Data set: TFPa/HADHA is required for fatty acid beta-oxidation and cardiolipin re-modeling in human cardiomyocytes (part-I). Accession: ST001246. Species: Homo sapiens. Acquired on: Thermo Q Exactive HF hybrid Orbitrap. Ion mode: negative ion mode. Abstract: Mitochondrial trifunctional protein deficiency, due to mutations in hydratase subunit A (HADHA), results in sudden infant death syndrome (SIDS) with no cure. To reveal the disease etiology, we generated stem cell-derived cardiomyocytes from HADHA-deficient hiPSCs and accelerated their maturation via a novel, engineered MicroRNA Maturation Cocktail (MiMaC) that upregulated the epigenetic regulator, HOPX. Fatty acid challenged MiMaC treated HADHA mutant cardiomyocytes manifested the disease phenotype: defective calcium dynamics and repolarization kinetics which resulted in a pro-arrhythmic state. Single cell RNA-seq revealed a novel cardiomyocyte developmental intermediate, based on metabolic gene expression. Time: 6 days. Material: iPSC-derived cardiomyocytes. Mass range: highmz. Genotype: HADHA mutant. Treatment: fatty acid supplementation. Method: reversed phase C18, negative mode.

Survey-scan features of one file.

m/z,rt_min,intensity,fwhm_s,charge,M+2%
1521.975,8.89,1.0e5,6,-,-
1415.988,8.89,3.5e4,6,-,-
1587.983,8.89,3.2e4,4,-,-
1721.964,8.89,2.1e4,5,-,-
1540.983,8.89,2.0e4,4,-,-
1322.903,8.89,1.9e4,6,-,-
1601.933,8.89,1.9e4,2,1,-
1387.963,8.89,1.8e4,3,-,-
1479.192,8.89,3.4e4,4,-,-
1464.996,8.89,2.9e4,5,-,-
1620.937,8.89,2.2e4,1,-,-
1518.968,8.89,2.0e4,2,-,-
1697.934,8.89,1.9e4,5,-,-
1599.922,8.89,2.1e4,4,-,-
1595.959,8.89,2.1e4,3,1,-
1740.984,8.89,1.7e4,2,-,-
1674.875,8.89,2.0e4,2,-,-
1522.981,8.90,9.3e4,6,-,-
1567.982,8.90,8.6e4,6,-,-
1679.969,8.90,4.2e4,6,-,-
1683.946,8.90,1.8e4,2,-,-
1681.962,8.90,1.7e4,4,-,-
1716.949,8.90,1.7e4,1,1,-
1246.869,8.90,1.7e4,2,-,-
1433.986,8.90,1.4e5,5,1,-
1413.981,8.90,1.1e5,5,1,-
1575.986,8.90,9.7e4,4,-,-
1664.008,8.90,7.8e4,5,1,57
1562.984,8.90,7.8e4,5,1,50
1649.983,8.90,4.9e4,5,1,-
1657.984,8.90,4.8e4,6,1,-
1642.938,8.90,4.5e4,5,-,-
1666.985,8.90,3.9e4,4,1,-
1644.944,8.90,3.8e4,6,-,-
1598.972,8.90,2.9e4,5,-,-
1605.982,8.90,2.5e4,6,1,-
1373.950,8.90,2.5e4,4,1,-
1669.961,8.90,2.1e4,3,-,-
1731.990,8.90,2.0e4,3,1,67
1685.979,8.90,1.9e4,4,1,-
1627.021,8.90,1.8e4,2,1,-
1563.120,8.90,1.7e4,5,1,-
1569.993,8.90,4.3e4,4,1,-
1483.999,8.90,4.2e4,8,-,-
1645.967,8.92,1.8e4,1,-,-
1462.002,8.92,1.3e5,7,1,-
1680.974,8.92,2.3e4,3,-,-
1540.964,8.92,1.7e4,2,-,-
1604.984,8.92,4.3e4,5,-,-
1456.979,8.92,3.2e4,2,-,-
1486.020,8.92,2.5e4,8,1,-
1608.001,8.94,1.9e4,3,-,-
1642.390,8.97,3.3e4,3,-,-
1617.405,8.97,1.2e5,4,1,-
1732.384,8.97,3.2e4,4,1,-
1351.957,8.97,1.9e4,6,-,-
1641.391,8.98,6.4e4,3,-,-
1731.383,8.98,2.1e4,4,-,-
1372.935,8.98,1.8e4,4,-,-
1271.874,8.99,1.9e4,6,-,-
1436.003,9.00,8.9e4,9,1,-
1409.988,9.00,7.2e4,4,1,-
1487.997,9.00,6.7e4,6,1,49
1608.022,9.00,5.6e4,5,1,63
1349.950,9.00,5.1e4,6,1,-
1610.995,9.00,4.9e4,6,1,40
1458.990,9.00,2.7e4,6,-,-
1589.003,9.00,2.3e4,6,1,41
1603.003,9.00,2.0e4,6,-,-
1594.006,9.00,1.8e4,4,1,66
1371.933,9.00,1.7e4,5,-,-
1431.970,9.00,2.8e4,4,1,-
1547.994,9.00,2.7e4,6,1,-
1665.986,9.00,2.1e4,5,-,-
1690.030,9.00,2.0e4,4,1,37
1602.000,9.01,1.9e4,6,-,-
1554.043,9.03,1.7e4,4,-,-
1397.947,9.04,6.1e4,7,1,-
1552.030,9.06,4.4e4,4,1,-
1640.994,9.07,1.8e4,1,-,-
1481.920,9.07,2.1e4,5,-,-
1412.000,9.07,3.6e4,9,-,-
1471.962,9.08,8.9e4,7,1,-
1413.003,9.08,3.2e4,5,-,-
1482.919,9.08,2.8e4,4,1,-
1547.952,9.08,2.0e4,2,1,-
1675.937,9.08,2.0e4,2,1,-
1489.964,9.08,2.0e4,2,1,-
1630.962,9.08,1.9e4,2,-,-
1666.956,9.08,1.7e4,1,-,-
1531.968,9.09,1.4e5,4,1,-
1507.936,9.09,1.2e5,5,1,79
1517.965,9.09,7.2e4,5,1,45
1613.994,9.09,6.0e4,3,1,-
1438.014,9.09,5.7e4,8,1,-
1593.912,9.09,5.0e4,6,-,-
1512.967,9.09,5.0e4,5,1,50
1599.968,9.09,4.3e4,5,1,-
1511.943,9.09,3.6e4,5,-,-
1500.152,9.09,3.5e4,11,1,-
1620.940,9.09,3.4e4,1,-,-
1607.969,9.09,3.3e4,5,1,87
1589.941,9.09,3.3e4,5,1,-
1563.982,9.09,3.1e4,1,-,-
1428.207,9.09,3.0e4,4,1,-
1529.932,9.09,2.8e4,6,-,-
1492.035,9.09,2.7e4,2,-,-
1504.144,9.09,2.6e4,3,1,-
1427.790,9.09,2.1e4,6,-,-
1697.959,9.09,2.1e4,1,-,-
1445.947,9.09,2.1e4,5,-,-
1664.989,9.09,2.0e4,2,-,-
1725.969,9.09,1.9e4,1,-,-
1506.952,9.09,1.8e4,3,-,-
1566.894,9.09,1.8e4,4,-,-
1700.953,9.09,1.8e4,2,-,-
1692.951,9.09,1.7e4,2,-,-
1299.905,9.09,6.1e4,5,1,-
1575.997,9.09,2.1e4,5,-,-
1592.211,9.09,1.9e4,2,-,-
1298.900,9.10,8.0e4,9,-,-
1273.887,9.10,3.7e4,4,-,-
1620.954,9.10,3.7e4,1,-,-
1629.959,9.10,2.0e4,4,-,-
1465.943,9.10,1.8e4,2,1,-
1296.886,9.11,4.0e4,4,-,-
1657.970,9.11,3.1e4,5,-,-
1638.948,9.11,2.5e4,7,-,-
1636.974,9.11,2.4e4,7,-,-
1528.936,9.11,2.4e4,5,-,-
1702.960,9.11,1.9e4,5,-,-
1446.951,9.11,1.9e4,6,-,-
1550.923,9.11,1.8e4,4,-,-
1709.987,9.11,1.7e4,5,-,-
1611.956,9.11,3.0e4,5,-,-
1694.967,9.11,1.7e4,2,-,-
1609.956,9.11,2.7e4,3,-,-
1551.981,9.12,1.4e5,4,-,-
1543.981,9.12,1.2e5,5,-,-
1483.381,9.12,1.0e5,3,1,-
1562.976,9.12,9.3e4,7,-,-
1626.988,9.12,7.6e4,3,-,-
1615.957,9.12,7.3e4,5,1,-
1580.982,9.12,7.1e4,6,-,-
1634.991,9.12,7.0e4,4,-,-
1537.960,9.12,6.9e4,6,-,-
1618.935,9.12,6.5e4,4,-,-
1491.954,9.12,5.8e4,5,-,-
1455.231,9.12,5.4e4,5,1,-
1488.376,9.12,5.4e4,3,1,28
1497.399,9.12,5.2e4,3,1,-
1591.912,9.12,4.9e4,5,-,-
1555.948,9.12,4.7e4,6,-,-
1540.997,9.12,4.7e4,4,-,-
1272.883,9.12,4.5e4,4,-,-
1454.843,9.12,4.0e4,4,-,-
1297.891,9.12,3.9e4,5,-,-
1455.188,9.12,3.7e4,5,-,-
1515.987,9.12,3.6e4,6,-,-
1574.968,9.12,3.6e4,5,-,-
1475.353,9.12,3.3e4,3,1,-
1602.034,9.12,2.9e4,5,1,-
1645.953,9.12,2.9e4,7,-,-
1575.923,9.12,2.5e4,3,-,-
1658.970,9.12,2.5e4,6,1,-
1530.934,9.12,2.1e4,6,-,-
1569.943,9.12,2.1e4,3,-,-
1673.923,9.12,2.0e4,1,1,-
1700.940,9.12,1.9e4,3,1,-
1571.953,9.12,1.9e4,4,-,-
1549.920,9.12,1.8e4,3,-,-
1628.998,9.12,1.7e4,3,-,-
1455.292,9.12,1.7e4,4,-,-
1274.894,9.12,1.7e4,3,-,-
1498.978,9.12,1.1e5,6,-,-
1501.392,9.12,6.5e4,3,1,55
1610.946,9.12,2.9e4,4,-,-
1693.957,9.12,2.7e4,2,-,-
1708.995,9.12,2.7e4,6,-,-
1493.961,9.12,2.6e4,5,-,-
1612.950,9.12,2.4e4,1,-,-
1474.352,9.12,2.0e4,3,-,-
1476.213,9.12,1.9e4,3,-,-
1622.952,9.12,1.9e4,3,-,-
1716.993,9.12,1.9e4,3,-,-
1695.963,9.12,1.8e4,1,-,-
1527.928,9.12,1.8e4,3,-,-
1678.905,9.12,1.7e4,2,-,-
1486.382,9.13,1.4e5,3,1,-
1536.952,9.13,1.3e5,6,-,-
1544.986,9.13,1.2e5,5,1,19
1538.987,9.13,1.2e5,6,1,-
1640.007,9.13,1.2e5,4,1,47
1552.982,9.13,1.1e5,5,1,39
1579.980,9.13,8.7e4,7,-,-
1500.394,9.13,8.6e4,3,-,-
1625.983,9.13,7.9e4,4,-,-
1642.983,9.13,7.4e4,4,1,-
1633.985,9.13,7.3e4,5,-,-
1617.956,9.13,6.9e4,4,-,-
1619.939,9.13,6.5e4,6,-,-
1454.229,9.13,6.1e4,4,-,-
1581.987,9.13,5.5e4,6,-,-
1454.801,9.13,5.3e4,4,-,-
1492.960,9.13,4.9e4,5,-,-
1592.909,9.13,4.7e4,6,-,-
1563.983,9.13,4.4e4,5,-,-
1635.991,9.13,4.3e4,4,-,-
1573.966,9.13,4.3e4,6,-,-
1655.969,9.13,4.1e4,4,1,-
1556.947,9.13,3.7e4,7,-,-
1662.990,9.13,3.6e4,2,1,45
1621.955,9.13,3.5e4,5,-,-
1594.912,9.13,3.4e4,6,-,-
1602.015,9.13,3.4e4,2,-,-
1637.952,9.13,3.3e4,6,-,-
1707.992,9.13,2.9e4,4,-,-
1541.998,9.13,2.8e4,7,-,-
1698.960,9.13,2.6e4,2,1,-
1677.899,9.13,2.5e4,2,-,-
1721.994,9.13,2.3e4,3,-,-
1504.379,9.13,2.3e4,2,-,-
1596.937,9.13,2.3e4,4,-,-
1646.953,9.13,2.1e4,8,1,-
1454.738,9.13,2.0e4,2,-,-
1719.967,9.13,1.9e4,3,-,-
1576.923,9.14,3.6e4,1,-,-
1627.996,9.14,3.3e4,6,-,-
1724.970,9.14,2.4e4,3,-,-
1516.988,9.14,2.1e4,5,-,-
1620.937,9.14,3.8e4,4,-,-
1644.969,9.14,3.5e4,1,-,-
1661.986,9.14,2.9e4,5,-,-
1595.914,9.14,2.0e4,3,-,-
1676.906,9.14,1.8e4,1,-,-
1681.966,9.15,1.8e4,4,-,-
1715.990,9.15,1.8e4,1,-,-
1607.984,9.15,1.7e4,4,-,-
1565.986,9.15,1.8e4,3,1,-
1576.923,9.15,1.9e4,3,1,-
1661.000,9.15,1.9e4,3,-,-
1453.799,9.18,2.3e4,2,-,-
1644.971,9.18,2.1e4,2,-,-
1409.987,9.18,1.7e4,3,1,-
1584.017,9.18,7.9e4,6,1,52
1586.991,9.18,6.2e4,6,1,45
1523.995,9.18,3.6e4,7,1,-
1569.999,9.18,3.2e4,5,1,40
1565.003,9.18,3.1e4,6,-,-
1578.005,9.18,2.7e4,3,1,-
1666.017,9.18,2.5e4,5,1,48
1637.964,9.18,2.1e4,3,-,-
1324.918,9.18,1.7e4,7,1,60
1653.004,9.18,1.7e4,3,1,-
1644.953,9.18,2.0e4,4,-,-
1641.987,9.20,1.8e4,3,-,-
1416.000,9.24,2.0e4,7,-,-
1528.028,9.26,7.2e4,10,-,-
1442.015,9.26,5.8e4,6,1,40
1484.002,9.26,2.8e4,4,-,-
1222.915,9.26,2.7e4,5,1,70
1488.034,9.26,1.8e4,6,1,-
1462.021,9.26,8.1e4,7,1,70
1715.412,9.27,2.9e4,4,1,25
1682.397,9.27,9.5e4,3,1,-
1696.423,9.27,8.1e4,3,-,-
1691.425,9.27,7.7e4,3,1,-
1698.423,9.27,2.6e4,3,1,-
1695.424,9.28,1.3e5,3,-,-
1508.053,9.28,9.8e4,7,1,-
1708.415,9.28,9.7e4,4,1,-
1681.395,9.28,6.3e4,4,-,-
1697.423,9.28,4.8e4,3,-,-
1485.004,9.28,2.6e4,6,1,45
1529.031,9.28,7.2e4,9,-,-
1412.005,9.30,2.6e4,7,1,-
1468.032,9.30,3.2e4,6,1,35
1534.070,9.34,1.8e4,4,1,-
1532.063,9.34,3.5e4,8,-,-
1439.024,9.34,3.1e4,7,-,-
1399.965,9.37,6.3e4,5,1,51
1507.971,9.37,4.7e4,4,1,-
1485.935,9.37,3.3e4,5,-,-
1300.917,9.37,2.5e4,5,1,29
1589.994,9.37,2.5e4,5,1,-
1483.936,9.37,4.6e4,5,-,-
1533.066,9.38,3.8e4,7,-,-
1486.933,9.38,2.0e4,5,-,-
1484.940,9.39,4.7e4,5,-,-
1488.965,9.39,1.9e4,5,-,-
1493.962,9.39,2.1e4,6,1,50
1440.032,9.39,1.9e4,9,-,-
1509.964,9.40,3.9e4,7,1,-
1408.013,9.40,3.9e4,5,-,-
1533.994,9.40,3.0e4,6,-,-
1535.003,9.42,2.6e4,7,-,-
1558.403,9.43,6.0e4,3,1,-
1572.418,9.43,3.2e4,4,-,-
1536.974,9.43,5.1e4,7,1,48
1561.402,9.43,4.4e4,3,1,38
1574.413,9.43,4.1e4,3,1,77
1563.993,9.43,2.9e4,7,-,-
1557.403,9.44,3.9e4,3,-,-
1560.402,9.45,6.0e4,3,-,-
1535.972,9.45,4.2e4,7,-,-
1573.418,9.45,4.1e4,4,-,-
1560.019,9.45,4.0e4,6,1,-
1577.398,9.45,2.5e4,3,-,-
1571.417,9.45,2.3e4,3,-,-
1499.995,9.45,2.3e4,8,1,-
1554.004,9.45,1.7e4,3,1,-
1562.007,9.45,2.8e4,6,1,-
1504.028,9.47,8.5e4,7,1,-
1763.410,9.53,2.0e4,3,-,-
1508.062,9.53,4.7e4,8,1,-
1755.415,9.55,4.4e4,3,1,-
1782.434,9.55,7.6e4,4,1,-
1765.444,9.55,3.8e4,4,1,-
1510.069,9.55,2.4e4,7,1,-
1530.045,9.55,1.7e4,8,1,-
1300.919,9.57,4.4e4,4,-,-
1301.922,9.58,3.6e4,4,1,16
1407.018,9.72,2.6e4,5,-,-
1631.422,9.72,2.4e4,3,1,-
1432.031,9.74,1.2e5,6,1,-
1454.012,9.74,5.6e4,7,1,-
1406.014,9.74,3.2e4,6,-,-
1435.040,9.74,1.9e4,5,-,-
1434.037,9.75,4.9e4,6,-,-
1458.046,9.77,9.3e4,7,1,42
1484.060,9.77,3.8e4,7,1,-
1480.029,9.77,3.7e4,7,1,-
1856.453,9.79,4.4e4,3,-,-
1831.433,9.79,6.9e4,3,-,-
1861.450,9.79,6.4e4,3,1,38
1829.433,9.79,2.9e4,3,-,-
1836.428,9.79,2.3e4,3,1,-
1857.453,9.80,7.6e4,3,1,-
1832.432,9.80,7.2e4,3,1,73
1830.434,9.80,4.4e4,3,-,-
1844.461,9.80,3.4e4,3,-,-
1835.430,9.81,3.9e4,3,-,-
1839.460,9.81,2.9e4,3,1,-
1845.461,9.81,2.4e4,3,-,-
1705.440,9.99,2.0e4,3,1,-
1936.467,10.03,2.5e4,3,1,32
1913.478,10.03,2.1e4,3,-,-
1915.480,10.04,4.9e4,3,1,87
1931.471,10.04,4.6e4,3,1,-
1930.470,10.04,2.2e4,3,-,-
1914.480,10.04,3.7e4,3,-,-
1935.468,10.04,3.4e4,3,-,-
1408.028,10.07,1.7e4,6,1,-
1460.061,10.07,1.7e4,6,1,44
1779.458,10.23,1.7e4,3,-,-
1793.473,10.23,1.7e4,3,1,-
1780.459,10.23,3.1e4,3,1,-
1993.495,10.25,1.8e4,3,-,-
1980.467,10.26,2.9e4,3,1,85
1854.477,10.46,2.0e4,3,1,-
1675.221,10.67,3.3e4,8,-,-
1240.050,10.67,1.7e4,3,1,50
1676.225,10.68,3.6e4,8,1,25
1931.493,10.68,1.9e4,3,-,-
1216.052,10.74,6.5e4,5,1,46
1242.067,10.85,2.1e4,4,1,46
1268.082,10.85,1.8e4,5,-,-
1554.227,10.92,2.4e4,5,-,-
1555.230,10.94,2.4e4,5,-,-
1218.067,11.10,6.5e4,4,1,43
1244.082,11.10,2.1e4,5,1,43
1743.284,11.11,1.8e4,7,1,78
1337.999,11.43,1.9e4,42,-,-
1222.914,11.44,8.1e4,49,1,64
1370.137,11.44,6.5e4,28,1,-
1328.090,11.44,4.4e4,28,-,-
1247.933,11.44,4.0e4,47,1,84
1330.093,11.44,3.3e4,33,1,-
1205.890,11.44,2.9e4,13,-,-
1295.955,11.44,2.3e4,40,-,-
1207.892,11.44,2.2e4,43,1,27
1372.141,11.46,5.0e4,28,1,-
1329.093,11.46,4.6e4,41,-,-
1206.892,11.46,2.8e4,47,-,-
1294.952,11.46,2.4e4,46,-,-
1337.000,11.46,1.9e4,40,-,-
1296.956,11.46,1.8e4,12,1,-
1298.130,11.54,1.7e4,2,1,-
1389.227,11.76,1.9e4,4,-,-
1473.200,11.81,1.8e4,3,1,-
1472.197,11.81,1.8e4,3,-,-
1410.245,11.89,1.9e4,3,1,-
1412.260,11.89,3.1e4,3,1,-
1300.005,11.91,2.7e4,2,1,70
1470.181,11.96,6.7e4,2,1,59
1496.203,11.96,4.5e4,2,1,53
1442.276,11.96,2.0e4,4,1,-
1456.287,11.97,2.9e4,4,1,79
1284.889,11.97,2.4e4,7,-,-
1221.983,11.98,1.7e4,2,-,-
